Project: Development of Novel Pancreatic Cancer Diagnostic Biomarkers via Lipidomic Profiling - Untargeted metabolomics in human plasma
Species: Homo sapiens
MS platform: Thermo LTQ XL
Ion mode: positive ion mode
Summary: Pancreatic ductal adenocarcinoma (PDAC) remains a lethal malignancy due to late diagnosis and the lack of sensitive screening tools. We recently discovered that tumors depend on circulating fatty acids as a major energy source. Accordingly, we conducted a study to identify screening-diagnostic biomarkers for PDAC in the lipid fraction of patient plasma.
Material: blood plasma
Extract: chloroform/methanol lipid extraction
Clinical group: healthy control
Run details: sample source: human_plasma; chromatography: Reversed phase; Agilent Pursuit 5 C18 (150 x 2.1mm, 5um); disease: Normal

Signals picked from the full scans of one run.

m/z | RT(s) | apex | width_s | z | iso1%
121.092 | 9 | 1.3e6 | 4 | - | -
121.085 | 13 | 1.6e6 | 52 | - | -
302.143 | 13 | 8.5e5 | 7 | - | -
143.067 | 21 | 6.5e5 | 3 | - | -
143.067 | 29 | 7.0e5 | 4 | - | -
143.067 | 44 | 7.1e5 | 6 | - | -
302.143 | 44 | 7.1e5 | 3 | - | -
302.143 | 55 | 7.6e5 | 13 | - | -
121.122 | 62 | 5.9e7 | 37 | - | -
199.168 | 63 | 7.2e5 | 3 | - | -
121.122 | 64 | 5.8e7 | 2 | - | -
62.068 | 64 | 8.4e5 | 4 | - | -
80.947 | 67 | 1.5e6 | 4 | - | -
217.104 | 69 | 6.4e6 | 11 | - | -
203.052 | 69 | 5.9e6 | 11 | - | -
281.171 | 70 | 2.1e6 | 17 | - | -
302.143 | 70 | 1.7e6 | 11 | - | -
136.048 | 70 | 1.4e6 | 6 | - | -
116.070 | 71 | 1.7e6 | 9 | - | -
118.086 | 72 | 2.9e6 | 14 | - | -
301.140 | 72 | 1.0e7 | 13 | - | -
114.066 | 73 | 2.0e6 | 14 | - | -
83.046 | 74 | 1.1e7 | 13 | - | -
219.026 | 74 | 1.8e6 | 11 | - | -
317.114 | 74 | 2.4e6 | 12 | - | -
158.963 | 75 | 3.2e6 | 10 | - | -
226.951 | 75 | 2.6e6 | 8 | - | -
90.976 | 76 | 4.3e6 | 11 | - | -
242.924 | 76 | 1.6e6 | 4 | - | -
143.067 | 76 | 1.4e6 | 12 | - | -
157.083 | 77 | 2.1e6 | 16 | - | -
106.950 | 77 | 1.4e6 | 7 | - | -
132.101 | 79 | 6.0e6 | 17 | - | -
166.086 | 81 | 2.0e6 | 16 | - | -
245.135 | 82 | 2.5e6 | 3 | - | -
399.244 | 84 | 1.4e6 | 6 | - | -
145.017 | 84 | 1.2e6 | 9 | - | -
273.166 | 85 | 1.2e6 | 2 | - | -
229.140 | 91 | 5.4e6 | 7 | - | -
207.158 | 91 | 5.4e6 | 5 | - | -
163.132 | 91 | 3.5e6 | 6 | - | -
185.114 | 91 | 2.1e6 | 5 | - | -
224.185 | 91 | 1.7e6 | 4 | - | -
391.229 | 93 | 1.9e6 | 3 | - | -
205.079 | 93 | 1.4e6 | 4 | - | -
359.203 | 93 | 2.1e6 | 4 | - | -
61.064 | 102 | 1.6e7 | 142 | - | -
104.115 | 102 | 1.9e6 | 114 | - | -
376.258 | 106 | 3.9e7 | 10 | 1 | 22
393.285 | 106 | 2.0e7 | 16 | 1 | 23
398.240 | 106 | 1.1e7 | 19 | - | -
399.244 | 107 | 2.4e6 | 17 | - | -
122.125 | 112 | 4.1e6 | 148 | - | -
217.143 | 116 | 8.8e5 | 4 | - | -
145.017 | 118 | 1.5e6 | 78 | - | -
286.143 | 119 | 5.6e6 | 9 | 1 | 17
189.096 | 124 | 7.8e5 | 29 | - | -
121.122 | 124 | 5.6e7 | 154 | - | -
103.111 | 124 | 2.5e7 | 154 | - | -
79.075 | 124 | 5.7e6 | 110 | - | -
205.075 | 124 | 2.1e6 | 86 | - | -
135.101 | 124 | 1.1e6 | 61 | - | -
302.143 | 128 | 6.0e5 | 6 | - | -
432.237 | 129 | 6.2e5 | 3 | - | -
83.046 | 129 | 9.0e5 | 42 | - | -
121.093 | 134 | 1.2e6 | 11 | - | -
260.236 | 136 | 4.5e6 | 8 | 1 | 18
199.168 | 148 | 1.2e6 | 44 | - | -
121.085 | 152 | 1.1e6 | 36 | - | -
245.174 | 156 | 7.2e5 | 3 | - | -
302.143 | 169 | 1.0e6 | 33 | - | -
288.289 | 171 | 3.0e6 | 9 | - | -
313.143 | 174 | 1.1e6 | 2 | - | -
281.171 | 175 | 9.6e6 | 7 | - | -
185.117 | 176 | 2.3e6 | 7 | - | -
259.190 | 177 | 2.5e7 | 7 | 1 | 15
276.216 | 177 | 2.2e6 | 6 | - | -
282.175 | 177 | 1.4e6 | 5 | - | -
260.236 | 178 | 4.0e6 | 5 | - | -
279.158 | 179 | 2.1e7 | 52 | 1 | 17
301.140 | 179 | 9.0e6 | 21 | 1 | 15
205.085 | 179 | 4.7e6 | 26 | - | -
149.023 | 179 | 2.4e6 | 22 | - | -
393.310 | 186 | 2.8e7 | 5 | 1 | 26
415.292 | 186 | 1.6e6 | 4 | - | -
288.289 | 188 | 3.6e6 | 8 | - | -
290.283 | 190 | 6.2e6 | 7 | - | -
111.116 | 198 | 1.7e7 | 6 | - | -
199.169 | 199 | 7.2e7 | 6 | 1 | 13
287.221 | 199 | 4.9e7 | 6 | 1 | 18
304.247 | 199 | 2.2e7 | 6 | 1 | 18
309.202 | 199 | 2.4e7 | 8 | 1 | 16
149.023 | 202 | 1.8e6 | 28 | - | -
302.143 | 208 | 1.2e6 | 23 | - | -
281.171 | 208 | 1.1e6 | 23 | - | -
104.115 | 208 | 1.2e6 | 47 | - | -
468.307 | 210 | 1.4e6 | 4 | - | -
494.323 | 219 | 1.9e6 | 4 | - | -
121.085 | 219 | 8.5e5 | 15 | - | -
135.101 | 224 | 6.9e5 | 19 | - | -
568.338 | 226 | 7.9e5 | 2 | - | -
544.338 | 227 | 1.1e6 | 4 | - | -
316.320 | 227 | 1.8e6 | 10 | - | -
520.338 | 229 | 7.6e6 | 4 | 1 | 25
542.319 | 229 | 7.3e5 | 3 | - | -
288.267 | 233 | 1.5e6 | 6 | - | -
281.171 | 233 | 7.1e5 | 8 | - | -
214.252 | 234 | 1.2e6 | 8 | - | -
518.319 | 238 | 1.4e6 | 8 | - | -
496.338 | 242 | 2.1e7 | 7 | 1 | 26
231.250 | 246 | 9.1e5 | 6 | - | -
522.353 | 246 | 7.6e6 | 4 | 1 | 26
230.247 | 247 | 6.4e6 | 15 | - | -
279.158 | 251 | 1.2e7 | 25 | - | -
325.309 | 251 | 6.0e6 | 15 | - | -
343.319 | 251 | 3.5e6 | 15 | - | -
316.320 | 251 | 3.1e6 | 8 | - | -
318.314 | 251 | 2.0e6 | 9 | - | -
256.262 | 252 | 5.9e6 | 4 | 1 | 17
326.312 | 254 | 1.1e6 | 8 | - | -
365.301 | 254 | 1.6e6 | 14 | - | -
301.140 | 256 | 3.9e6 | 36 | - | -
482.359 | 257 | 1.1e6 | 3 | - | -
228.231 | 258 | 7.3e6 | 4 | 1 | 15
282.278 | 258 | 4.8e6 | 4 | - | -
269.225 | 258 | 1.2e6 | 2 | - | -
270.278 | 258 | 1.5e6 | 3 | - | -
283.273 | 263 | 3.3e6 | 4 | - | -
284.292 | 264 | 9.1e5 | 2 | - | -
104.115 | 265 | 6.4e5 | 11 | - | -
546.351 | 266 | 3.0e6 | 3 | 1 | 25
524.368 | 267 | 7.9e6 | 5 | 1 | 26
242.247 | 269 | 7.2e5 | 2 | - | -
298.309 | 270 | 7.2e6 | 4 | 1 | 19
281.171 | 271 | 6.1e5 | 4 | - | -
242.247 | 273 | 1.6e6 | 3 | - | -
270.278 | 273 | 7.3e6 | 4 | 1 | 18
292.260 | 274 | 1.0e6 | 2 | - | -
334.309 | 275 | 1.1e6 | 3 | - | -
413.265 | 279 | 7.2e6 | 8 | 1 | 26
284.294 | 279 | 4.4e6 | 3 | - | -
306.276 | 279 | 1.4e6 | 2 | - | -
391.283 | 280 | 2.4e7 | 6 | 1 | 26
149.023 | 280 | 1.7e6 | 19 | - | -
473.316 | 283 | 1.6e6 | 4 | - | -
310.309 | 284 | 8.0e6 | 3 | 1 | 22
371.315 | 284 | 3.4e6 | 5 | - | -
332.291 | 284 | 3.1e6 | 3 | - | -
424.340 | 284 | 1.4e6 | 11 | - | -
393.296 | 285 | 1.5e6 | 4 | - | -
312.325 | 285 | 3.5e6 | 4 | - | -
298.309 | 286 | 2.2e6 | 3 | - | -
256.262 | 287 | 2.2e7 | 4 | 1 | 18
358.307 | 290 | 8.9e5 | 2 | - | -
336.325 | 290 | 5.9e6 | 4 | 1 | 23
244.262 | 290 | 6.6e5 | 18 | - | -
311.304 | 291 | 4.1e6 | 4 | 1 | 20
199.168 | 293 | 5.7e5 | 13 | - | -
326.340 | 298 | 1.3e7 | 4 | 1 | 24
324.325 | 299 | 7.6e5 | 4 | - | -
280.262 | 300 | 9.2e5 | 2 | - | -
270.278 | 301 | 1.8e6 | 4 | - | -
298.309 | 302 | 9.8e6 | 4 | 1 | 20
320.291 | 302 | 1.3e6 | 4 | - | -
280.161 | 302 | 1.1e6 | 6 | - | -
302.143 | 304 | 5.1e5 | 4 | - | -
352.356 | 304 | 1.1e6 | 3 | - | -
312.325 | 304 | 1.0e6 | 4 | - | -
281.171 | 305 | 6.8e5 | 8 | - | -
199.168 | 305 | 4.5e5 | 2 | - | -
360.322 | 309 | 1.3e7 | 6 | 1 | 23
457.340 | 309 | 1.9e6 | 6 | - | -
697.656 | 309 | 9.1e5 | 3 | - | -
338.340 | 309 | 4.1e7 | 6 | 1 | 25
675.674 | 309 | 4.7e6 | 5 | 1 | 46
772.690 | 309 | 1.1e6 | 2 | - | -
323.233 | 309 | 8.5e5 | 3 | - | -
435.358 | 311 | 9.0e6 | 6 | 1 | 26
340.356 | 315 | 5.6e6 | 4 | 1 | 24
301.140 | 316 | 4.3e6 | 35 | - | -
407.384 | 316 | 2.1e6 | 12 | - | -
391.283 | 316 | 1.3e6 | 6 | - | -
279.158 | 317 | 6.9e6 | 36 | - | -
366.321 | 317 | 1.1e6 | 4 | - | -
284.293 | 317 | 2.5e7 | 5 | 1 | 19
149.023 | 317 | 7.9e5 | 33 | - | -
205.085 | 318 | 1.3e6 | 36 | - | -
280.161 | 319 | 1.2e6 | 35 | - | -
298.309 | 321 | 8.7e5 | 4 | - | -
340.320 | 321 | 5.8e5 | 5 | - | -
199.168 | 322 | 4.3e5 | 12 | - | -
122.125 | 322 | 8.8e5 | 55 | - | -
309.202 | 324 | 3.8e5 | 7 | - | -
209.051 | 325 | 4.5e5 | 16 | - | -
143.067 | 325 | 3.9e5 | 7 | - | -
281.171 | 331 | 8.7e5 | 35 | - | -
157.083 | 331 | 4.6e5 | 19 | - | -
308.293 | 332 | 1.2e6 | 4 | - | -
83.046 | 335 | 5.7e5 | 18 | - | -
400.341 | 335 | 9.6e5 | 17 | - | -
